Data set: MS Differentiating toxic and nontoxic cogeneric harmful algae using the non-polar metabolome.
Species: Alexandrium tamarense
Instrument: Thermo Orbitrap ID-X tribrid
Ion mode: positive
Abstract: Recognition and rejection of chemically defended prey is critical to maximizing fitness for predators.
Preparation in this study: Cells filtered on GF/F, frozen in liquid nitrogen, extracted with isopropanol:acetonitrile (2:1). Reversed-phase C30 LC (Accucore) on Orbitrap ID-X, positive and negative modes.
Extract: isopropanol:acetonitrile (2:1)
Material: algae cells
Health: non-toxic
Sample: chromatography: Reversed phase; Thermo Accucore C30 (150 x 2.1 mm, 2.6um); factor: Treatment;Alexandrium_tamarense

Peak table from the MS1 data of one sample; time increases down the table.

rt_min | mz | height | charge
2.31 | 784.470 | 3.0e5 | -
2.31 | 995.534 | 2.8e5 | 1
2.31 | 407.220 | 2.7e5 | -
2.31 | 677.481 | 2.6e5 | -
2.32 | 672.526 | 2.5e6 | 1
2.32 | 992.594 | 8.6e5 | 1
2.32 | 767.473 | 6.7e5 | 1
2.32 | 422.348 | 5.5e5 | -
2.32 | 387.311 | 5.0e5 | -
2.32 | 834.573 | 4.5e5 | -
2.32 | 852.562 | 4.2e5 | 1
2.32 | 862.568 | 3.9e5 | -
2.32 | 886.604 | 3.0e5 | -
2.32 | 887.608 | 2.9e5 | -
2.32 | 900.561 | 2.7e5 | 1
2.32 | 912.583 | 2.6e5 | -
2.33 | 908.625 | 2.3e6 | 1
2.33 | 838.546 | 1.3e6 | 1
2.33 | 818.578 | 8.3e5 | 1
2.33 | 872.589 | 7.9e5 | 1
2.33 | 878.599 | 7.9e5 | 1
2.33 | 599.410 | 7.1e5 | -
2.33 | 537.375 | 6.7e5 | 2
2.33 | 890.599 | 6.3e5 | 1
2.33 | 1013.545 | 5.6e5 | 1
2.33 | 790.547 | 3.7e5 | 1
2.33 | 864.620 | 3.7e5 | 1
2.33 | 834.552 | 3.7e5 | 1
2.33 | 1056.717 | 3.1e5 | -
2.33 | 936.620 | 3.1e5 | 1
2.33 | 450.379 | 3.0e5 | -
2.33 | 1012.691 | 2.9e5 | 1
2.34 | 624.447 | 1.6e6 | 1
2.34 | 942.630 | 8.6e5 | 1
2.34 | 922.604 | 7.3e5 | 1
2.34 | 515.362 | 7.2e5 | 2
2.34 | 968.664 | 7.0e5 | 1
2.34 | 629.347 | 5.7e5 | 1
2.34 | 924.639 | 5.4e5 | -
2.34 | 956.646 | 4.6e5 | 1
